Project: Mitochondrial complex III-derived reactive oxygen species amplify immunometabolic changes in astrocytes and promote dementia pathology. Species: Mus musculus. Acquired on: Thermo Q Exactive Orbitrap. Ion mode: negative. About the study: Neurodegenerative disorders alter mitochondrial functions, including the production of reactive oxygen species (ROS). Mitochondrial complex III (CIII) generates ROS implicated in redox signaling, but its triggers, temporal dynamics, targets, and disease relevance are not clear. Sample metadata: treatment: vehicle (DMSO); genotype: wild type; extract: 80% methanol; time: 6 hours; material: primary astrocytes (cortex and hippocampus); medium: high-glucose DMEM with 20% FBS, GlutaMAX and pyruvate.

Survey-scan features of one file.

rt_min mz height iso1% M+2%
8.30 315.141 1.5e5 19 -
8.30 483.099 9.1e4 - -
8.30 539.155 7.7e4 42 -
8.30 457.152 7.2e4 - -
8.30 121.944 6.0e4 - -
8.30 599.164 6.0e4 58 57
8.30 397.143 4.2e4 - -
8.32 119.947 1.6e5 - -
8.32 422.089 1.0e5 - -
8.32 244.067 4.2e4 - -
8.32 212.060 3.6e4 - -
8.34 127.015 4.4e5 - -
8.34 236.060 1.0e5 - -
8.34 283.078 5.8e4 - -
8.34 152.002 4.8e4 - -
8.34 537.140 4.8e4 - -
8.34 234.038 4.0e4 - -
8.34 455.137 3.5e4 - -
8.36 313.125 7.9e4 - -
8.36 420.073 4.8e4 - -
8.36 116.039 4.6e4 - -
8.36 253.117 3.7e4 - -
8.36 597.148 3.6e4 - -
8.36 116.079 3.6e4 - -
8.40 127.015 4.1e5 - -
8.40 338.070 1.3e5 - -
8.40 196.059 9.1e4 - -
8.40 398.079 9.0e4 - -
8.40 480.082 6.6e4 37 40
8.40 399.080 4.1e4 - -
8.40 141.022 3.4e4 - -
8.40 562.084 3.3e4 - -
8.42 217.083 1.4e5 - -
8.42 168.078 1.2e5 - -
8.42 187.038 6.5e4 - -
8.42 540.090 3.4e4 - -
8.44 122.025 3.0e5 - -
8.44 128.029 4.8e4 - -
8.44 148.970 3.6e4 - -
8.44 267.096 3.5e4 - -
8.48 156.912 2.5e5 - -
8.48 158.910 1.4e5 - -
8.48 112.922 7.0e4 - -
8.48 185.994 6.6e4 - -
8.48 214.057 4.0e4 - -
8.48 280.103 3.5e4 - -
8.50 211.082 1.3e5 - -
8.50 352.050 1.3e5 20 13
8.50 412.058 1.0e5 38 30
8.50 227.961 3.7e4 - -
8.50 339.070 3.4e4 - -
8.52 213.013 4.3e5 6 -
8.52 210.038 3.7e5 9 -
8.52 270.047 3.6e5 15 14
8.52 279.059 8.0e4 - -
8.52 292.029 6.6e4 - -
8.52 273.021 5.5e4 - -
8.52 434.053 3.6e4 - -
8.54 204.000 3.4e5 10 14
8.54 214.022 3.4e5 8 -
8.54 178.978 9.2e4 - -
8.54 150.017 6.4e4 - -
8.54 352.037 5.3e4 - -
8.54 210.025 5.2e4 - -
8.54 428.014 4.5e4 - -
8.54 368.006 4.2e4 - -
8.56 236.004 1.7e5 - -
8.56 346.011 1.1e5 35 30
8.56 206.974 4.1e4 - -
8.56 568.053 3.7e4 - -
8.58 143.991 2.4e5 - -
8.58 485.048 1.5e5 - -
8.58 201.016 1.3e5 - -
8.58 293.038 4.1e4 - -
8.58 569.049 3.6e4 - -
8.58 151.020 3.2e4 - -
8.61 236.992 3.4e5 - -
8.61 379.003 2.0e5 34 31
8.61 286.003 1.4e5 20 15
8.61 487.045 6.7e4 46 -
8.61 235.953 5.9e4 - -
8.61 651.021 5.2e4 67 56
8.61 517.725 5.1e4 55 -
8.63 155.010 1.4e5 - -
8.63 486.050 8.4e4 - -
8.63 152.023 6.8e4 - -
8.63 383.029 3.4e4 - -
8.65 425.040 3.2e5 37 27
8.65 591.013 7.9e4 57 56
8.65 237.992 6.1e4 - -
8.65 346.035 5.4e4 - -
8.67 507.042 1.3e5 40 30
8.67 301.026 8.2e4 - -
8.67 447.034 7.8e4 - -
8.67 567.051 7.0e4 - -
8.67 310.096 6.3e4 - -
8.67 531.004 3.4e4 - -
8.71 194.906 2.9e5 - -
8.71 127.001 2.6e5 - -
8.71 269.013 6.5e4 - -
8.71 329.021 5.8e4 36 -
8.71 195.906 4.9e4 - -
8.73 366.033 6.1e4 - -
8.73 238.989 5.5e4 - -
8.75 258.182 6.1e4 - -
8.77 262.036 3.7e4 - -
8.79 325.039 3.7e4 - -
8.81 361.007 4.4e4 - -
8.83 220.119 3.9e5 10 -
8.83 140.986 5.3e4 - -
8.83 256.059 4.4e4 - -
8.85 146.082 1.7e5 - -
8.85 545.068 5.4e4 - -
8.85 299.073 5.2e4 - -
8.85 341.171 4.2e4 - -
8.85 133.052 3.7e4 - -
8.85 179.046 3.4e4 - -
8.85 182.046 3.4e4 - -
8.87 205.052 1.0e5 - -
8.87 195.045 5.4e4 - -
8.87 425.053 4.3e4 - -
8.87 158.939 3.5e4 - -
8.89 180.034 3.0e5 - -
8.89 132.066 6.3e4 - -
8.89 136.051 3.5e4 - -
8.89 147.067 3.4e4 - -
8.91 239.077 3.2e5 - -
8.91 308.098 3.1e5 10 -
8.91 156.912 2.4e5 - -
8.91 126.020 2.1e5 - -
8.91 85.029 2.0e5 - -
8.91 261.046 1.9e5 17 18
8.91 158.910 1.4e5 - -
8.91 153.017 1.3e5 - -
8.91 213.025 1.2e5 - -
8.91 567.188 1.0e5 41 41
8.91 304.125 9.7e4 - -
8.91 319.143 8.1e4 - -
8.91 446.136 6.6e4 - -
8.91 171.027 6.0e4 - -
8.91 205.027 5.5e4 - -
8.91 277.033 4.5e4 - -
8.91 233.086 4.5e4 - -
8.91 97.029 4.5e4 - -
8.91 199.072 4.3e4 - -
8.91 365.156 4.3e4 - -
8.91 91.778 4.1e4 - -
8.91 589.169 3.7e4 - -
8.91 204.056 3.3e4 - -
8.93 425.177 2.9e5 35 17
8.93 208.119 2.4e5 - -
8.93 485.199 1.4e5 33 -
8.93 546.228 1.3e5 47 -
8.93 95.014 1.2e5 - -
8.93 74.025 1.1e5 - -
8.93 346.161 8.7e4 - -
8.93 425.190 8.4e4 - -
8.93 225.061 7.9e4 - -
8.93 278.124 7.8e4 - -
8.93 507.181 7.6e4 - -
8.93 176.002 6.4e4 - -
8.93 198.090 6.3e4 - -
8.93 365.169 6.0e4 - -
8.93 447.159 5.8e4 - -
8.93 269.088 5.8e4 - -
8.93 203.067 5.7e4 - -
8.93 83.014 5.3e4 - -
8.93 215.041 5.2e4 - -
8.93 225.055 5.2e4 - -
8.93 299.098 4.7e4 - -
8.93 359.120 4.3e4 - -
8.93 236.077 4.2e4 - -
8.93 141.004 4.2e4 - -
8.93 216.013 3.8e4 - -
8.93 364.146 3.6e4 - -
8.93 628.220 3.5e4 - -
8.93 141.022 3.4e4 - -
8.93 424.126 3.3e4 - -
8.95 144.030 3.6e5 - -
8.95 149.045 3.5e5 - -
8.95 231.036 2.7e5 - -
8.95 464.239 2.4e5 27 -
8.95 259.130 2.1e5 - -
8.95 217.003 1.7e5 - -
8.95 383.122 1.5e5 25 -
8.95 324.093 1.4e5 - -
8.95 182.070 9.8e4 - -
8.95 283.166 6.4e4 - -
8.95 233.033 4.3e4 - -
8.95 276.054 4.1e4 - -
8.95 547.168 4.1e4 - -
8.95 277.073 3.7e4 - -
8.97 443.131 1.4e5 - -
8.97 159.015 1.2e5 - -
8.97 144.038 8.7e4 - -
8.97 265.044 6.8e4 - -
8.97 179.048 5.6e4 - -
8.97 278.043 5.6e4 - -
8.97 463.093 4.1e4 - -
8.97 195.015 4.0e4 - -
8.99 442.120 2.6e5 16 13
8.99 92.975 1.9e5 - -
8.99 403.070 1.3e5 - -
8.99 343.049 1.2e5 - -
8.99 324.075 1.0e5 - -
8.99 181.060 8.6e4 - -
8.99 181.063 7.4e4 - -
8.99 119.050 4.7e4 - -
8.99 666.122 3.9e4 - -
8.99 563.172 3.8e4 - -
8.99 171.077 3.5e4 - -
8.99 445.128 3.4e4 - -
9.01 403.057 4.2e5 - -
9.01 404.081 2.3e5 - -
9.01 171.015 2.0e5 18 16
9.01 226.083 1.4e5 - -
9.01 344.060 1.3e5 - -
9.01 524.108 1.2e5 47 36
9.01 261.059 1.1e5 - -
9.01 405.055 1.1e5 26 -
9.01 465.112 9.5e4 38 -
9.01 344.072 9.1e4 - -
9.01 313.026 8.4e4 - -
9.01 272.054 7.2e4 - -
9.01 202.048 6.4e4 - -
9.01 606.114 6.1e4 57 -
9.01 564.182 4.1e4 - -
9.01 253.018 4.0e4 - -
9.01 142.026 3.9e4 - -
9.01 585.140 3.8e4 - -
9.01 232.037 3.7e4 - -
9.01 315.024 3.4e4 - -
9.01 238.025 3.3e4 - -
9.03 426.063 5.3e4 - -
9.03 395.029 5.0e4 - -
9.03 360.034 4.2e4 - -
9.05 282.033 1.4e5 - -
9.05 464.089 1.0e5 - -
9.05 377.089 3.3e4 - -
9.07 404.060 1.5e5 - -
9.07 306.968 1.2e5 - -
9.07 305.054 7.8e4 - -
9.07 260.980 6.7e4 - -
9.07 545.068 5.4e4 - -
9.07 278.981 5.2e4 - -
9.07 466.086 3.7e4 - -
9.07 253.093 3.4e4 - -
9.10 201.017 1.3e5 - -
9.10 201.017 1.2e5 - -
9.10 185.022 9.9e4 - -
9.10 485.062 9.2e4 30 -
9.12 361.007 5.0e4 - -
9.12 627.072 3.7e4 - -
9.14 150.023 4.3e4 - -
9.16 175.072 5.9e4 - -
9.16 126.987 5.2e4 - -
9.18 168.078 2.2e5 - -
9.18 567.050 3.4e4 - -
9.18 215.067 3.3e4 - -
9.20 485.047 9.4e4 - -
9.20 591.013 5.5e4 - -
9.20 509.040 3.3e4 - -
9.22 486.049 5.2e4 - -
9.22 181.008 3.3e4 - -
9.24 425.040 2.4e5 35 27
9.24 239.027 5.0e4 - -
9.24 487.045 4.4e4 - -
9.24 138.987 3.7e4 - -
9.24 592.014 3.5e4 - -
9.24 256.236 3.3e4 - -
9.26 507.043 9.5e4 41 -
9.26 315.105 4.7e4 - -
9.28 102.056 3.6e5 - -
9.28 299.048 1.8e5 16 17
9.28 171.066 1.1e5 - -
9.28 158.046 6.8e4 - -
9.28 171.041 4.8e4 - -
9.30 114.031 3.3e5 - -
9.30 145.062 1.0e5 - -
9.30 97.004 1.0e5 - -
9.30 406.075 8.4e4 - -
9.30 321.042 6.6e4 - -
9.30 255.096 3.8e4 - -
9.32 238.093 2.0e5 11 -
9.32 381.051 1.8e5 24 20
9.32 158.034 8.5e4 - -
9.32 140.010 8.3e4 - -
9.32 220.032 6.1e4 - -
9.32 547.084 4.9e4 - -
9.32 173.057 4.7e4 - -
9.32 193.013 4.2e4 - -
9.32 337.062 4.1e4 - -
9.32 323.095 3.5e4 - -
9.34 370.140 3.4e5 - -
9.34 239.040 2.6e5 7 -
9.34 157.026 1.6e5 - -
9.34 487.077 1.4e5 48 35
9.34 339.115 7.7e4 - -
9.34 407.070 6.6e4 - -
9.34 284.049 6.4e4 - -
9.34 358.110 6.1e4 - -
9.34 161.009 5.2e4 - -
9.34 227.077 5.1e4 - -
9.34 298.102 5.0e4 - -
9.34 242.014 4.2e4 - -
9.34 363.022 4.2e4 - -
9.34 569.079 3.4e4 - -
9.37 241.093 3.4e5 10 -
9.37 405.073 2.4e5 - -
9.37 405.086 9.1e4 - -
9.37 463.054 6.7e4 - -
9.37 280.997 4.4e4 - -
9.37 427.068 4.1e4 - -
9.39 285.045 2.2e5 - -
9.39 345.065 1.2e5 26 -
9.39 465.093 5.5e4 - -
9.39 399.131 5.2e4 - -
9.39 260.998 5.2e4 - -
9.39 361.039 4.1e4 - -
9.39 207.068 3.5e4 - -
9.41 163.061 6.8e4 - -
9.41 181.009 4.6e4 - -
9.41 286.003 4.5e4 - -
9.43 272.062 1.5e5 - -
9.43 204.000 1.0e5 - -
9.43 455.097 5.9e4 - -
9.43 210.931 3.7e4 - -
9.45 172.958 2.6e5 - -
9.45 235.953 7.6e4 - -
9.47 208.934 1.0e5 - -
9.47 128.072 4.4e4 - -
9.47 272.883 3.2e4 - -
9.49 170.997 2.2e5 - -
9.49 447.034 1.1e5 28 -
9.49 195.906 7.9e4 - -
9.49 175.072 7.6e4 - -
9.49 232.979 5.0e4 - -
9.49 173.957 3.4e4 - -
9.51 239.060 1.0e5 - -
9.55 245.043 2.7e5 - -
9.55 247.040 8.7e4 - -
9.55 152.046 3.3e4 - -
9.58 368.124 2.1e5 - -
9.58 209.066 1.1e5 - -
9.58 627.072 4.4e4 - -
9.58 784.149 4.1e4 - -
9.58 352.092 3.9e4 - -
9.58 125.044 3.7e4 - -
9.58 141.012 3.6e4 - -
9.58 545.067 3.4e4 - -
9.60 365.031 3.8e5 21 -
9.60 164.039 2.4e5 10 -
9.60 252.066 1.3e5 - -
9.60 397.115 7.0e4 - -
9.60 467.050 4.2e4 - -
9.60 141.011 4.1e4 - -
9.60 306.050 4.0e4 - -
9.60 141.023 3.5e4 - -
9.60 140.072 3.5e4 - -
9.60 342.966 3.3e4 - -
9.62 223.020 3.0e5 8 -
9.62 278.981 2.3e5 16 -
9.62 343.049 2.3e5 17 -
9.62 463.079 1.4e5 48 -
9.62 153.017 1.0e5 - -
9.62 178.973 9.5e4 - -
9.62 201.038 7.7e4 - -
9.62 85.014 7.4e4 - -
9.62 299.002 7.0e4 - -
9.62 260.963 6.2e4 - -
9.62 246.041 4.8e4 - -
9.62 545.082 4.8e4 - -
9.62 425.027 3.9e4 - -
9.62 337.054 3.4e4 - -
9.64 403.057 4.1e5 32 29
9.64 403.070 2.5e5 24 -
9.64 275.054 1.7e5 - -
9.64 425.053 1.5e5 18 -
9.64 365.019 1.5e5 22 -
9.64 258.982 1.2e5 - -
9.64 223.007 1.0e5 - -
9.64 485.061 9.5e4 - -
9.64 305.023 9.4e4 - -
9.64 359.023 7.7e4 - -
9.64 302.073 7.1e4 - -
9.64 305.010 6.6e4 - -
9.64 447.021 5.9e4 - -
9.64 463.009 4.5e4 - -
9.64 441.013 4.0e4 - -
9.64 487.059 3.5e4 - -
9.66 321.080 1.9e5 - -
9.66 139.984 1.8e5 - -
9.66 261.058 1.7e5 - -
9.66 231.036 1.1e5 - -
9.66 196.028 8.3e4 - -
9.66 201.038 7.7e4 - -
9.66 118.927 6.0e4 - -
9.66 238.981 6.0e4 - -
9.66 135.945 5.8e4 - -
9.66 605.103 5.7e4 - -
